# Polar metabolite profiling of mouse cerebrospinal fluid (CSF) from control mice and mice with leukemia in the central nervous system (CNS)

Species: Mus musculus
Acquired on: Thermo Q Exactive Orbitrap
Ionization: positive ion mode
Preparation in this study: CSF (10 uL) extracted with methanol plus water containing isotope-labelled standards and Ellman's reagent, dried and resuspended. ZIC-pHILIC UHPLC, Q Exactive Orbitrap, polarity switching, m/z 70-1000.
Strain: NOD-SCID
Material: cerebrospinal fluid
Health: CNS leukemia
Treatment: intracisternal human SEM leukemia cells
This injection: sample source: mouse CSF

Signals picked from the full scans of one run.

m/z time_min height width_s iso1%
241.154 4.79 1.5e6 35 -
334.112 4.79 1.2e6 32 13
165.066 4.79 9.7e5 27 -
233.113 4.79 7.1e5 43 -
414.028 4.79 3.3e5 16 -
457.144 4.79 2.2e5 36 -
120.068 4.79 2.2e5 6 -
414.042 4.79 1.9e5 22 -
259.044 4.79 1.9e5 33 -
181.053 4.79 1.8e5 22 -
246.133 4.79 1.6e5 22 -
252.098 4.79 1.4e5 27 -
222.113 4.79 1.3e5 10 -
350.107 4.79 1.3e5 19 -
330.117 4.79 1.3e5 48 -
152.070 4.79 1.2e5 16 -
229.154 4.82 1.8e6 32 16
154.097 4.82 5.3e5 32 -
140.107 4.82 3.8e5 14 -
121.069 4.82 3.6e5 36 -
322.112 4.82 3.0e5 40 -
72.044 4.82 1.9e5 24 -
192.077 4.82 1.8e5 25 -
160.097 4.82 1.7e5 40 -
459.974 4.82 1.6e5 32 -
282.117 4.82 1.5e5 38 -
576.003 4.82 1.3e5 13 -
100.075 4.85 3.1e5 11 -
298.114 4.85 2.7e5 19 -
215.139 4.85 2.0e5 84 -
248.095 4.85 1.4e5 21 -
286.110 4.85 1.2e5 19 -
163.050 4.85 1.2e5 43 -
120.102 4.87 7.0e5 11 -
314.134 4.87 1.9e5 36 -
326.086 4.87 1.2e5 30 -
403.004 4.87 1.2e5 44 -
247.092 4.92 1.2e6 29 -
221.092 4.92 8.8e5 29 -
283.128 4.92 2.1e5 29 -
154.159 4.92 1.7e5 16 -
184.180 4.92 1.4e5 21 -
238.092 4.92 1.2e5 11 -
118.086 4.95 2.3e6 10 -
103.054 4.95 6.1e5 22 -
217.139 4.95 4.1e5 25 -
206.044 4.95 3.9e5 35 -
124.085 4.95 3.8e5 25 -
207.112 4.95 3.3e5 21 -
190.086 4.95 3.1e5 25 -
176.121 4.95 3.0e5 14 -
175.116 4.95 2.6e5 17 -
107.049 4.95 1.4e5 17 -
168.113 4.95 1.3e5 16 -
174.106 4.95 1.3e5 19 -
140.079 4.98 3.7e5 19 -
144.081 4.98 3.1e5 21 -
131.049 4.98 2.1e5 24 -
417.996 4.98 1.9e5 65 -
129.109 4.98 1.7e5 8 -
301.138 5.00 1.6e6 22 12
118.065 5.00 6.0e5 24 -
149.060 5.00 3.4e5 24 -
130.086 5.00 2.7e5 27 -
169.084 5.00 2.6e5 24 -
166.093 5.00 1.9e5 13 -
120.085 5.00 1.5e5 11 -
128.101 5.03 1.7e6 22 -
373.123 5.03 5.7e5 25 -
152.107 5.03 4.2e5 22 -
158.090 5.03 3.6e5 21 -
178.117 5.03 2.8e5 11 -
285.071 5.03 1.4e5 21 -
222.097 5.06 2.0e6 11 13
111.081 5.06 9.6e5 24 -
337.030 5.06 8.0e5 100 -
245.058 5.06 5.8e5 16 -
292.102 5.06 4.5e5 32 -
196.079 5.06 4.2e5 19 -
210.043 5.06 3.3e5 36 -
199.116 5.06 3.2e5 22 -
264.133 5.06 2.3e5 30 -
238.070 5.06 1.7e5 30 -
182.190 5.06 1.4e5 21 -
228.097 5.06 1.4e5 44 -
178.097 5.06 1.4e5 24 -
572.084 5.06 1.2e5 8 -
160.060 5.08 1.1e6 33 -
152.082 5.08 1.9e5 19 -
244.128 5.08 1.4e5 43 -
176.121 5.14 1.6e5 10 -
198.080 5.14 1.5e5 22 -
210.076 5.14 1.2e5 21 -
183.076 5.16 1.6e6 90 9
112.050 5.16 6.8e5 19 -
330.081 5.16 5.4e5 32 -
115.039 5.16 5.0e5 14 -
233.065 5.16 5.0e5 24 -
80.049 5.16 1.3e5 29 -
136.062 5.16 1.3e5 36 -
103.039 5.19 4.8e5 35 -
262.164 5.19 3.3e5 32 -
266.113 5.19 2.4e5 33 -
235.092 5.19 1.9e5 29 -
205.070 5.19 1.8e5 43 -
364.989 5.19 1.4e5 71 -
244.111 5.19 1.2e5 10 -
116.034 5.22 2.8e5 16 -
248.102 5.22 1.3e5 17 -
173.102 5.30 3.1e5 22 -
126.079 5.30 1.2e5 21 -
173.030 5.32 2.5e5 22 -
137.046 5.32 1.9e5 22 -
199.180 5.32 1.8e5 43 -
204.076 5.32 1.2e5 8 -
112.039 5.35 1.0e6 36 -
329.114 5.35 4.4e5 14 -
108.068 5.35 3.4e5 24 -
185.164 5.35 2.4e5 22 -
414.230 5.35 1.5e5 63 -
122.081 5.37 1.3e6 8 -
174.089 5.37 8.4e5 21 -
173.084 5.37 7.8e5 17 -
173.082 5.37 3.4e5 17 -
145.069 5.37 1.9e5 21 -
173.154 5.37 1.6e5 17 -
86.096 5.40 2.3e6 8 -
156.085 5.40 8.9e5 43 -
126.066 5.40 4.0e5 27 -
138.074 5.40 1.7e5 38 -
82.052 5.40 1.2e5 13 -
86.060 5.43 1.6e6 24 5
175.071 5.43 6.3e5 19 -
173.085 5.43 6.1e5 22 -
173.098 5.43 5.8e5 17 -
544.031 5.43 2.9e5 71 -
173.152 5.43 2.5e5 21 -
173.032 5.43 2.1e5 16 -
113.023 5.43 1.8e5 25 -
378.968 5.45 9.5e5 76 19
230.113 5.45 8.4e5 22 -
813.973 5.45 4.8e5 81 -
258.108 5.45 3.8e5 19 -
413.968 5.45 2.9e5 78 -
396.978 5.45 1.9e5 52 -
348.108 5.45 1.5e5 16 -
175.099 5.45 1.3e5 19 -
102.066 5.48 2.3e6 16 4
192.077 5.48 4.0e5 11 -
142.159 5.48 3.0e5 17 -
338.033 5.48 1.3e5 49 -
121.072 5.51 1.9e5 16 -
159.076 5.53 1.1e6 16 -
102.128 5.56 9.6e5 16 -
259.103 5.56 2.6e5 24 -
413.982 5.59 6.7e5 73 -
351.009 5.59 1.9e5 71 -
190.180 5.59 1.5e5 13 -
414.034 5.64 7.0e5 82 -
168.011 5.64 3.3e5 54 -
414.028 5.67 5.1e5 49 -
192.094 5.67 4.0e5 24 -
710.995 5.67 1.5e5 8 -
810.054 5.67 1.2e5 8 -
812.976 5.69 1.6e6 81 -
417.003 5.69 1.4e6 70 -
89.997 5.69 6.0e5 78 -
204.112 5.69 5.9e5 19 -
89.995 5.69 5.1e5 84 -
247.092 5.72 1.4e6 16 -
514.036 5.72 7.3e5 11 -
243.060 5.72 6.4e5 106 -
192.077 5.72 5.9e5 30 -
442.036 5.72 5.3e5 90 -
403.004 5.72 3.9e5 8 -
398.976 5.72 3.9e5 6 -
193.083 5.72 2.9e5 25 -
299.086 5.72 2.8e5 30 -
90.107 5.72 1.6e5 82 -
572.041 5.72 1.6e5 13 -
274.091 5.74 2.1e6 14 11
241.081 5.74 1.9e6 8 -
190.071 5.74 1.8e6 13 -
245.076 5.74 1.2e6 14 -
331.112 5.74 1.0e6 40 -
256.092 5.74 1.0e6 10 -
273.060 5.74 9.7e5 19 -
290.086 5.74 9.4e5 16 -
197.092 5.74 9.3e5 17 -
438.059 5.74 9.0e5 22 -
127.050 5.74 8.6e5 11 -
227.066 5.74 8.2e5 11 -
272.076 5.74 7.8e5 32 -
170.045 5.74 7.6e5 11 -
275.076 5.74 7.4e5 8 -
199.071 5.74 7.4e5 22 -
226.131 5.74 6.9e5 6 -
301.102 5.74 6.7e5 22 -
320.096 5.74 6.6e5 13 -
185.055 5.74 6.3e5 11 -
188.055 5.74 5.9e5 22 -
620.062 5.74 5.8e5 14 -
341.097 5.74 5.6e5 48 -
304.065 5.74 5.4e5 13 -
238.092 5.74 4.9e5 11 -
340.113 5.74 4.9e5 10 -
261.060 5.74 4.4e5 11 -
258.060 5.74 4.2e5 16 -
218.102 5.74 4.1e5 21 -
312.070 5.74 4.1e5 13 -
303.070 5.74 3.9e5 11 -
279.089 5.74 3.9e5 14 -
714.991 5.74 3.9e5 13 -
288.071 5.74 3.6e5 24 -
298.102 5.74 3.6e5 8 -
326.086 5.74 3.1e5 14 -
299.075 5.74 3.0e5 27 -
306.081 5.74 3.0e5 22 -
298.091 5.74 2.9e5 17 -
311.086 5.74 2.6e5 41 -
288.082 5.74 2.6e5 13 -
300.071 5.74 2.5e5 8 -
207.105 5.74 2.4e5 21 -
286.102 5.74 2.3e5 10 -
174.112 5.74 2.2e5 17 -
216.097 5.74 1.7e5 11 -
152.070 5.74 1.6e5 14 -
355.065 5.77 1.9e6 11 16
157.060 5.77 1.6e6 41 -
264.107 5.77 1.2e6 32 11
242.065 5.77 1.1e6 16 -
204.132 5.77 1.1e6 14 -
285.107 5.77 1.1e6 57 -
230.065 5.77 9.8e5 16 -
352.123 5.77 9.7e5 32 -
275.087 5.77 9.5e5 21 -
285.071 5.77 8.6e5 11 -
284.076 5.77 8.0e5 38 -
286.055 5.77 7.3e5 13 -
403.097 5.77 5.2e5 14 -
212.055 5.77 4.7e5 21 -
323.086 5.77 4.5e5 13 -
204.043 5.77 3.3e5 17 -
300.107 5.77 3.2e5 16 -
208.081 5.77 2.5e5 30 -
223.071 5.77 2.5e5 22 -
240.050 5.77 2.3e5 14 -
378.102 5.77 2.3e5 8 -
319.020 5.77 2.2e5 41 -
345.081 5.77 1.8e5 27 -
100.039 5.77 1.7e5 19 -
295.092 5.77 1.6e5 16 -
192.014 5.77 1.4e5 11 -
217.118 5.80 2.4e6 14 10
385.087 5.80 2.1e6 21 17
76.076 5.80 1.2e6 14 -
248.076 5.80 1.1e6 24 -
258.097 5.80 7.0e5 25 -
202.118 5.80 6.6e5 19 -
215.055 5.80 6.0e5 29 -
254.065 5.80 5.9e5 17 -
163.071 5.80 4.6e5 33 -
246.060 5.80 3.9e5 11 -
329.097 5.80 3.6e5 21 -
186.112 5.80 3.5e5 14 -
145.049 5.80 3.4e5 16 -
315.081 5.80 3.3e5 14 -
180.076 5.80 3.2e5 13 -
144.076 5.80 3.1e5 16 -
142.069 5.80 2.4e5 11 -
236.076 5.80 2.0e5 16 -
236.055 5.80 2.0e5 14 -
240.086 5.80 2.0e5 13 -
348.091 5.80 1.9e5 10 -
287.075 5.80 1.8e5 24 -
347.107 5.80 1.5e5 10 -
85.028 5.82 7.6e5 19 -
134.081 5.82 7.5e5 22 -
204.135 5.82 7.1e5 16 -
317.097 5.82 5.6e5 17 -
149.064 5.82 5.3e5 81 -
200.055 5.82 4.9e5 29 -
233.065 5.82 4.5e5 30 -
205.120 5.82 4.5e5 11 -
269.076 5.82 3.7e5 16 -
140.034 5.82 3.6e5 19 -
227.138 5.82 2.6e5 29 -
96.044 5.82 2.5e5 52 -
225.039 5.82 1.7e5 11 -
174.057 5.82 1.7e5 19 -
130.086 5.85 9.7e5 30 -
359.107 5.85 7.3e5 35 22
200.091 5.85 5.2e5 30 -
296.076 5.85 3.7e5 16 -
285.060 5.85 2.8e5 16 -
269.124 5.85 2.2e5 11 -
108.044 5.85 1.9e5 33 -
113.023 5.85 1.4e5 16 -
286.091 5.88 1.9e6 30 17
169.060 5.88 9.1e5 24 -
150.076 5.88 7.6e5 32 -
344.097 5.88 4.9e5 19 -
360.092 5.88 4.8e5 22 -
180.145 5.88 3.6e5 21 -
357.092 5.88 2.9e5 38 -
179.004 5.88 2.6e5 10 -
308.097 5.88 2.6e5 29 -
204.047 5.88 2.5e5 6 -
120.044 5.88 2.0e5 17 -
182.081 5.88 1.9e5 24 -
271.139 5.88 1.6e5 19 -
187.071 5.90 2.1e6 19 8
118.093 5.90 4.4e5 19 -
106.086 5.90 3.5e5 16 -
118.095 5.90 3.1e5 19 -
197.044 5.90 3.1e5 22 -
268.081 5.90 2.4e5 44 -
127.072 5.90 2.3e5 13 -
139.113 5.90 2.3e5 13 -
91.107 5.90 2.2e5 17 -
346.112 5.90 2.2e5 84 -
350.107 5.90 2.2e5 22 -
271.037 5.90 2.1e5 8 -
387.102 5.90 2.0e5 29 -
160.097 5.90 1.9e5 14 -
138.122 5.90 1.9e5 17 -
118.122 5.93 3.5e5 17 -
113.059 5.93 1.4e5 10 -
418.960 5.96 1.6e6 40 -
118.090 5.96 1.5e6 19 17
362.079 5.96 6.7e5 70 -
118.079 5.96 5.0e5 24 -
353.126 5.96 2.3e5 14 -
277.102 5.96 2.2e5 38 -
139.039 5.96 2.1e5 25 -
420.955 5.96 1.7e5 11 -
221.084 5.96 1.7e5 17 -
139.125 5.96 1.6e5 8 -
118.083 5.98 1.9e6 21 -
133.105 5.98 1.0e6 24 -
118.052 5.98 7.2e5 19 -
209.092 5.98 5.9e5 40 -
193.060 5.98 2.3e5 29 -
265.081 5.98 1.8e5 25 -
206.066 5.98 1.7e5 24 -
345.128 5.98 1.6e5 13 -
90.091 6.01 1.6e6 14 -
138.115 6.01 1.4e6 21 -
119.083 6.01 8.0e5 21 -
434.934 6.01 3.4e5 51 -
235.164 6.01 2.6e5 11 -
406.069 6.01 2.3e5 38 -
80.049 6.01 2.0e5 21 -
141.123 6.01 1.9e5 10 -
140.126 6.01 1.6e5 13 -
232.100 6.03 1.0e6 27 -
118.120 6.03 7.5e5 21 -
157.049 6.03 5.6e5 41 -
175.071 6.03 3.3e5 21 -
419.963 6.03 2.6e5 51 -
118.072 6.03 2.4e5 16 -
354.986 6.03 2.4e5 70 -
118.075 6.03 2.2e5 13 -
245.065 6.06 1.5e6 46 13
118.080 6.06 8.3e5 19 -
173.055 6.06 3.6e5 30 -
242.157 6.06 1.6e5 19 -
253.081 6.09 1.6e6 25 -
275.069 6.09 1.4e6 19 -
203.091 6.09 2.6e5 25 -
228.090 6.09 2.0e5 11 -
123.040 6.09 2.0e5 19 -
245.149 6.09 1.4e5 67 -
174.123 6.11 4.0e5 19 -
260.112 6.11 2.9e5 67 -
191.164 6.11 1.9e5 13 -
136.097 6.14 9.8e5 22 -
118.091 6.14 9.1e5 24 -
249.152 6.14 4.9e5 24 -
296.123 6.14 4.6e5 24 -
390.119 6.14 3.9e5 33 -
172.096 6.14 3.6e5 48 -
325.119 6.14 3.0e5 32 -
347.096 6.14 2.6e5 49 -
133.072 6.14 2.5e5 14 -
260.093 6.14 2.1e5 14 -
348.128 6.14 1.5e5 19 -
299.123 6.17 2.4e6 25 -
184.108 6.17 2.0e6 40 -
315.118 6.17 1.6e6 52 -
130.159 6.17 1.1e6 59 -
278.103 6.17 3.5e5 29 -
154.073 6.17 3.1e5 25 -
301.048 6.17 2.5e5 40 -
459.974 6.17 2.4e5 43 -
572.041 6.17 2.1e5 11 -
120.061 6.19 6.7e5 13 -
328.102 6.19 2.8e5 65 -
118.065 6.19 2.7e5 25 -
263.095 6.19 2.2e5 40 -
